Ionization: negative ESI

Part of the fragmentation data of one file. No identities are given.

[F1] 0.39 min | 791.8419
(126.9036, 999)

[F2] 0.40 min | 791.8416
(126.9035, 999)

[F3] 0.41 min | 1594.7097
(126.9036, 999)

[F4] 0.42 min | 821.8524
(126.9036, 999)

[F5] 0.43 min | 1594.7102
(126.9035, 999)

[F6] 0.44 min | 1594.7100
(126.9035, 999)

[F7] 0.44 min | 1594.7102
(126.9036, 999)

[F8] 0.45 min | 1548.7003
(126.9036, 999)

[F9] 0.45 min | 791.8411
(126.9036, 999),
(304.2724, 126)

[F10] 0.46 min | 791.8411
(126.9037, 999),
(304.2673, 146),
(304.3106, 135),
(313.3051, 42),
(525.0417, 51),
(628.1003, 41),
(750.9594, 67)

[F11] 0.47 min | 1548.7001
(126.9036, 999)

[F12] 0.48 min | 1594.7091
(126.9035, 999)

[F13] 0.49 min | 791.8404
(118.9102, 56),
(126.9038, 999),
(304.2025, 60),
(304.2976, 307),
(534.5555, 57),
(543.4933, 56),
(751.3688, 75),
(787.0493, 74)

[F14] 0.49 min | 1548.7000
(126.9036, 999)

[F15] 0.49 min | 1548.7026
(126.9036, 999)

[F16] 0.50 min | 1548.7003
(126.9036, 999)

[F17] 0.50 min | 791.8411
(72.0192, 68),
(126.9036, 999),
(221.1217, 73),
(222.2599, 53),
(371.7708, 65)

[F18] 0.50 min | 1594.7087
(126.9036, 999)

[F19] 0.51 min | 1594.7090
(126.9036, 999)

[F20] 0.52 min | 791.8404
(69.0357, 56),
(126.9035, 999),
(341.2460, 67),
(378.1938, 59),
(644.1752, 55)

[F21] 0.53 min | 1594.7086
(126.9036, 999)

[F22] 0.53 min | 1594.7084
(126.9036, 999)

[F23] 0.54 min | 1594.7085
(126.9036, 999)

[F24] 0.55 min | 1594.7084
(126.9036, 999)

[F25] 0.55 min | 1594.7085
(126.9037, 999)

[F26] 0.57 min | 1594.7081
(126.9036, 999)

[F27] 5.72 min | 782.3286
(67.9541, 867),
(176.1078, 893),
(221.1077, 999),
(469.0548, 841),
(514.8480, 864),
(558.3488, 818),
(656.4815, 973),
(706.0187, 791)

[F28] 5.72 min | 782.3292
(95.0894, 560),
(188.7838, 536),
(206.2399, 510),
(221.1172, 999),
(234.0983, 552)

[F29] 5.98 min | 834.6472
(126.9036, 999),
(380.9414, 98)

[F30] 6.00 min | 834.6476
(126.9036, 999),
(380.9411, 94)

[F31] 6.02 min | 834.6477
(126.9036, 894),
(536.8484, 602),
(662.7449, 999),
(834.6478, 66)

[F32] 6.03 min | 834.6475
(126.9036, 999),
(380.9412, 96)

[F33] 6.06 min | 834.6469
(126.9036, 856),
(536.8480, 608),
(662.7448, 999),
(834.6475, 71)

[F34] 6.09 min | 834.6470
(61.9869, 104),
(126.9036, 999)

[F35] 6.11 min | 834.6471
(61.9871, 47),
(126.9036, 999),
(304.2917, 44)

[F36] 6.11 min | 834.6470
(61.9872, 67),
(126.9036, 999)

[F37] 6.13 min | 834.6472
(126.9036, 999),
(304.2799, 46)

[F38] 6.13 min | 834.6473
(126.9036, 999)

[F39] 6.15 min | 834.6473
(126.9037, 999),
(304.2817, 62)

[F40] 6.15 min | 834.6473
(126.9037, 999)

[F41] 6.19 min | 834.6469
(126.9036, 999),
(304.2896, 54)

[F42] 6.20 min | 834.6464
(126.9036, 999),
(304.2818, 88)

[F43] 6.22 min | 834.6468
(126.9035, 999)

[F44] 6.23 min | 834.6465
(126.9037, 999),
(304.2904, 95)

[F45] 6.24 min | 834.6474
(126.9036, 999)

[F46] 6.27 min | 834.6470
(126.9036, 999),
(304.2748, 43)

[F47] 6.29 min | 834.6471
(126.9036, 999),
(304.2893, 79)

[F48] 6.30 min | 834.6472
(126.9036, 999)

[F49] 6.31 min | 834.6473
(126.9036, 999)

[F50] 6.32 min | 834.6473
(126.9036, 999)

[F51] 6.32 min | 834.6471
(126.9037, 999)

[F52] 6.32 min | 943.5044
(80.9749, 871),
(87.0555, 735),
(100.9805, 684),
(221.1269, 999),
(285.7647, 920),
(297.3053, 819),
(401.9605, 796),
(452.4176, 848)

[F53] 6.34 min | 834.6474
(126.9037, 999)

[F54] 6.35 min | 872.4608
(126.9034, 597),
(140.0839, 521),
(180.9674, 486),
(195.2416, 559),
(259.2840, 488),
(304.2950, 999)

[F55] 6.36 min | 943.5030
(130.8312, 755),
(156.0657, 836),
(221.1384, 999),
(314.0209, 795)

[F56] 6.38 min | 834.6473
(126.9036, 999)

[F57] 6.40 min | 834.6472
(126.9035, 999)

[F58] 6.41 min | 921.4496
(77.5688, 509),
(90.2766, 600),
(101.9832, 552),
(146.3377, 616),
(162.4738, 525),
(221.1310, 999),
(452.6115, 641)

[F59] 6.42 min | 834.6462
(126.9036, 999)

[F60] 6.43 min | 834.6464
(126.9036, 999)

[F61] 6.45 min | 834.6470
(126.9036, 999)

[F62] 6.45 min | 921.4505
(126.9636, 643),
(221.1295, 999),
(554.1771, 714),
(567.6998, 675),
(739.4969, 715)

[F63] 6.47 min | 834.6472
(126.9036, 999)

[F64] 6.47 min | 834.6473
(126.9036, 999)

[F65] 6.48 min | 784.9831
(84.9643, 228),
(97.0573, 207),
(142.9912, 999),
(304.2861, 313),
(417.1573, 240),
(484.9626, 439),
(487.5537, 253),
(504.9695, 526),
(515.5255, 260),
(739.1351, 269)

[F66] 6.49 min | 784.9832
(92.9942, 999),
(125.9635, 160),
(142.9910, 977),
(234.0776, 164),
(249.1775, 182),
(304.2889, 656),
(486.3953, 184)

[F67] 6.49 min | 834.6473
(126.9036, 999)

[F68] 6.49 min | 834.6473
(126.9036, 999)

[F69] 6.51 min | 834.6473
(126.9036, 999)

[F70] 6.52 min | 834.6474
(126.9035, 999)

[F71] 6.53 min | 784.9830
(142.9910, 999),
(170.9853, 198),
(221.1207, 233),
(292.9615, 193),
(347.0986, 182),
(360.0969, 649),
(361.1006, 212),
(457.2401, 143),
(484.9600, 169),
(660.7512, 157)

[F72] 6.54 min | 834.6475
(126.9036, 999)

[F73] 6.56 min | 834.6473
(126.9037, 999)

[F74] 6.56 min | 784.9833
(142.9912, 999),
(202.8963, 130),
(292.9641, 171),
(347.1058, 151),
(360.0964, 588),
(361.1023, 215),
(484.9662, 198)

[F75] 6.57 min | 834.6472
(126.9037, 999)

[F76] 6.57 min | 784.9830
(142.9912, 182),
(292.9615, 157),
(347.1042, 190),
(348.1035, 113),
(360.0996, 624),
(361.1032, 366),
(362.1109, 105),
(484.9624, 705),
(504.9679, 999),
(524.9731, 190)

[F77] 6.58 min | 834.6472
(126.9036, 999),
(304.2821, 50)

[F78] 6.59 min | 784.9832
(142.9904, 999),
(336.2940, 236),
(360.0986, 471),
(361.1052, 244),
(414.9762, 251),
(415.9059, 268),
(592.5847, 244),
(601.4646, 238)

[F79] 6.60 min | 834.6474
(126.9036, 999),
(304.2790, 42)

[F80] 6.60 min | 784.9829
(360.1004, 73),
(361.1035, 125),
(483.1741, 122),
(484.9683, 85),
(504.9664, 721),
(524.9741, 999),
(693.3034, 84),
(725.3265, 129)

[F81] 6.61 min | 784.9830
(142.9915, 999),
(221.1258, 306),
(360.0981, 369),
(361.1023, 381),
(720.3675, 278)

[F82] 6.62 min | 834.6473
(126.9037, 999)

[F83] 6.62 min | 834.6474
(126.9036, 999)

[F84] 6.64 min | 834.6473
(126.9035, 999)

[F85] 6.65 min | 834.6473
(126.9036, 999),
(304.2867, 47)

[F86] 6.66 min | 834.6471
(126.9036, 999)

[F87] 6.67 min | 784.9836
(221.1337, 257),
(360.1002, 330),
(361.1039, 302),
(484.9604, 321),
(504.9675, 999)

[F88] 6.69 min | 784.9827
(167.9635, 207),
(173.9831, 210),
(221.1218, 318),
(265.0942, 185),
(309.9650, 224),
(347.1030, 343),
(360.0991, 428),
(361.1028, 480),
(484.9619, 999),
(504.9689, 991)

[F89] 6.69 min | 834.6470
(126.9037, 999)

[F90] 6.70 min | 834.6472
(110.8675, 40),
(126.9037, 999),
(304.3018, 52),
(536.8398, 48),
(830.6219, 46)

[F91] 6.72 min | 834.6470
(126.9036, 999),
(211.7638, 40),
(304.2875, 73),
(624.6983, 47)

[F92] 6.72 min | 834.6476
(126.9036, 999),
(221.1138, 44)

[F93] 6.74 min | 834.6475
(126.9036, 999),
(221.1245, 54)

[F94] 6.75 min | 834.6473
(75.0519, 59),
(126.9037, 999),
(304.2810, 153),
(572.8757, 63),
(586.5757, 66)

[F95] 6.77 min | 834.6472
(126.9036, 999),
(268.9260, 50),
(304.3005, 123),
(743.1792, 51)

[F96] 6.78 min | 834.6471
(126.9036, 999),
(193.7830, 50),
(304.2696, 62),
(304.3027, 108),
(620.8467, 46)

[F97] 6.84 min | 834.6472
(126.9036, 999),
(221.1317, 67),
(770.1631, 41)

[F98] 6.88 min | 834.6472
(101.9890, 59),
(120.9308, 64),
(122.1024, 72),
(126.9036, 999),
(166.8013, 71),
(206.0728, 80),
(221.1277, 102),
(828.3478, 84)

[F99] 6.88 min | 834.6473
(126.9036, 999),
(349.6917, 42),
(597.7631, 45)

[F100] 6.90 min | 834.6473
(69.0100, 54),
(113.0535, 56),
(126.9037, 999),
(221.1162, 85),
(308.9711, 57),
(453.3681, 56),
(480.5811, 67)

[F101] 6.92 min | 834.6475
(100.9216, 64),
(126.9037, 999),
(221.1238, 76),
(233.8093, 61),
(278.1978, 72),
(371.3831, 66),
(402.8724, 71),
(408.3842, 73)

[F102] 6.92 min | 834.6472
(126.9038, 999),
(239.0893, 95),
(304.2836, 323),
(535.4045, 101)

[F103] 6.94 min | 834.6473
(126.9036, 999),
(304.2770, 491),
(345.1925, 120),
(379.1183, 116),
(447.2641, 114)

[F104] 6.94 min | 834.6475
(64.8388, 65),
(123.5735, 70),
(126.9037, 999),
(130.7298, 71),
(212.8091, 76),
(216.2493, 87),
(314.4115, 84)

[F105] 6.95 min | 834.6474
(126.9036, 999),
(175.1111, 128),
(273.0963, 111),
(532.2292, 122)

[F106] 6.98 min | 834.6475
(92.9311, 149),
(126.9035, 999),
(166.8884, 162),
(183.9828, 182),
(221.1140, 319),
(602.7004, 150)

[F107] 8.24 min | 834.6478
(84.8838, 55),
(126.9037, 999),
(141.8502, 65),
(145.9725, 60),
(184.2233, 61),
(221.1162, 90),
(348.9429, 69),
(538.3647, 65)

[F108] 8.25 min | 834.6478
(126.9036, 999),
(221.1261, 127),
(401.9135, 104),
(433.1338, 95)

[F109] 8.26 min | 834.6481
(77.0092, 64),
(126.9037, 999),
(221.1223, 107),
(602.5450, 78),
(655.6432, 71),
(720.6752, 81)

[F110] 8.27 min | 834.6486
(126.9034, 999),
(178.0966, 71),
(221.1164, 92),
(283.1919, 67),
(567.2087, 72)

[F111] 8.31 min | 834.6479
(126.9035, 999),
(202.9134, 120),
(297.6860, 115),
(304.2899, 339),
(433.0399, 119)
